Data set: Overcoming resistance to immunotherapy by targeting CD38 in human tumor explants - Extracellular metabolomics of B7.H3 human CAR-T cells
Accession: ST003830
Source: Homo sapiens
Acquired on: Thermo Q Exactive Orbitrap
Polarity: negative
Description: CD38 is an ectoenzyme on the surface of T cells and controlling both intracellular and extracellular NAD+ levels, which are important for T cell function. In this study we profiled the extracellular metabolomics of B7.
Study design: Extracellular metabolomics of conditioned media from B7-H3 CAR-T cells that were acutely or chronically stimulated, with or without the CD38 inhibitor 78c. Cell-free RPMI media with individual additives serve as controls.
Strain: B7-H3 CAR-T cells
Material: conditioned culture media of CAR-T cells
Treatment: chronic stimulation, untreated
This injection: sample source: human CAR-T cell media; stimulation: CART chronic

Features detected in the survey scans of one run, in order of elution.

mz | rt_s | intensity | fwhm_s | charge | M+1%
173.095 | 836 | 1.5e6 | 10 | - | -
130.087 | 836 | 1.4e6 | 13 | - | -
173.093 | 836 | 5.4e5 | 14 | - | -
131.077 | 836 | 4.8e5 | 13 | - | -
557.304 | 838 | 4.5e5 | 22 | 1 | 32
173.045 | 839 | 3.5e5 | 17 | - | -
173.090 | 839 | 2.9e5 | 18 | - | -
173.167 | 839 | 2.8e5 | 17 | - | -
891.535 | 840 | 4.7e5 | 22 | - | -
173.078 | 840 | 4.5e5 | 14 | - | -
870.556 | 840 | 4.3e5 | 16 | - | -
117.019 | 840 | 3.7e5 | 164 | - | -
271.080 | 841 | 3.4e5 | 28 | - | -
445.192 | 841 | 3.3e5 | 30 | - | -
583.327 | 841 | 2.5e5 | 14 | - | -
178.059 | 842 | 1.2e6 | 39 | 1 | 7
383.192 | 842 | 3.7e5 | 17 | 1 | 30
209.080 | 842 | 2.9e5 | 22 | - | -
183.112 | 843 | 2.8e6 | 21 | - | -
869.554 | 843 | 9.9e5 | 16 | - | -
96.977 | 843 | 6.5e5 | 20 | - | -
169.098 | 843 | 5.0e5 | 33 | - | -
531.334 | 843 | 4.3e5 | 18 | 1 | 20
251.093 | 843 | 4.1e5 | 23 | - | -
113.024 | 844 | 1.1e6 | 22 | - | -
132.079 | 844 | 4.7e5 | 20 | - | -
705.450 | 844 | 3.1e5 | 18 | - | -
213.084 | 844 | 2.6e5 | 31 | - | -
173.098 | 846 | 2.1e6 | 17 | - | -
385.171 | 846 | 5.3e5 | 32 | - | -
138.093 | 846 | 4.3e5 | 18 | - | -
173.116 | 846 | 4.1e5 | 20 | - | -
717.423 | 847 | 9.7e5 | 25 | 1 | 35
117.036 | 847 | 2.8e5 | 6 | - | -
211.060 | 848 | 4.2e5 | 38 | - | -
94.993 | 848 | 3.3e5 | 23 | - | -
130.087 | 849 | 1.3e6 | 20 | - | -
129.019 | 849 | 4.7e5 | 39 | - | -
739.404 | 850 | 2.7e5 | 31 | - | -
113.024 | 856 | 1.1e6 | 14 | 1 | 7
173.957 | 857 | 9.7e5 | 33 | - | -
391.179 | 857 | 5.9e5 | 15 | 1 | 16
232.924 | 861 | 1.7e6 | 187 | - | -
174.954 | 861 | 7.0e5 | 35 | - | -
155.947 | 861 | 3.3e5 | 34 | - | -
293.062 | 861 | 2.8e5 | 19 | - | -
233.924 | 861 | 2.6e5 | 184 | - | -
235.078 | 862 | 6.1e5 | 22 | - | -
313.930 | 862 | 3.5e5 | 16 | - | -
235.953 | 863 | 3.2e5 | 18 | - | -
301.050 | 864 | 2.9e5 | 22 | - | -
232.976 | 866 | 3.4e5 | 14 | - | -
187.120 | 868 | 1.0e6 | 20 | 1 | 9
286.911 | 869 | 3.0e5 | 174 | - | -
113.024 | 870 | 8.8e5 | 78 | - | -
208.934 | 870 | 7.6e5 | 162 | - | -
347.025 | 871 | 1.5e6 | 14 | 1 | 13
272.992 | 871 | 3.7e5 | 18 | - | -
129.019 | 873 | 4.1e5 | 157 | - | -
95.980 | 875 | 8.5e5 | 21 | - | -
292.891 | 875 | 4.5e5 | 147 | - | -
210.931 | 875 | 3.1e5 | 162 | - | -
116.983 | 875 | 3.0e5 | 64 | - | -
191.019 | 876 | 2.6e6 | 120 | - | -
333.046 | 878 | 3.0e5 | 39 | - | -
116.928 | 886 | 2.3e6 | 42 | - | -
435.045 | 886 | 9.1e5 | 13 | 1 | 16
192.911 | 886 | 8.0e5 | 70 | - | -
195.905 | 888 | 2.7e6 | 72 | - | -
273.882 | 888 | 1.3e6 | 84 | - | -
196.903 | 888 | 7.1e5 | 48 | - | -
96.977 | 888 | 5.6e5 | 72 | - | -
274.880 | 888 | 5.6e5 | 68 | - | -
350.860 | 890 | 1.2e6 | 109 | 1 | 25
270.888 | 891 | 3.1e5 | 93 | - | -
149.009 | 893 | 6.3e5 | 11 | - | -
130.087 | 895 | 1.0e6 | 48 | - | -
94.993 | 897 | 4.1e5 | 67 | - | -
114.933 | 900 | 7.3e5 | 7 | - | -
198.954 | 906 | 9.0e5 | 306 | - | -
95.980 | 906 | 8.3e5 | 27 | - | -
299.062 | 912 | 3.0e5 | 20 | - | -
124.040 | 913 | 8.0e5 | 44 | - | -
244.534 | 918 | 9.0e5 | 17 | 2 | 24
170.997 | 918 | 3.2e5 | 169 | - | -
490.077 | 919 | 5.3e5 | 14 | 1 | 20
258.920 | 921 | 7.8e5 | 175 | - | -
276.931 | 921 | 4.8e5 | 179 | - | -
184.000 | 922 | 3.8e5 | 14 | - | -
94.993 | 923 | 4.1e5 | 8 | - | -
174.947 | 923 | 2.8e5 | 79 | - | -
336.898 | 924 | 7.4e5 | 122 | - | -
135.945 | 924 | 5.9e5 | 41 | - | -
252.924 | 924 | 3.1e5 | 63 | - | -
474.842 | 924 | 3.0e5 | 89 | - | -
396.865 | 924 | 2.7e5 | 102 | 1 | 27
260.873 | 925 | 3.0e5 | 19 | - | -
238.891 | 928 | 1.5e6 | 20 | - | -
94.993 | 928 | 4.5e5 | 5 | - | -
107.036 | 928 | 3.2e5 | 4 | - | -
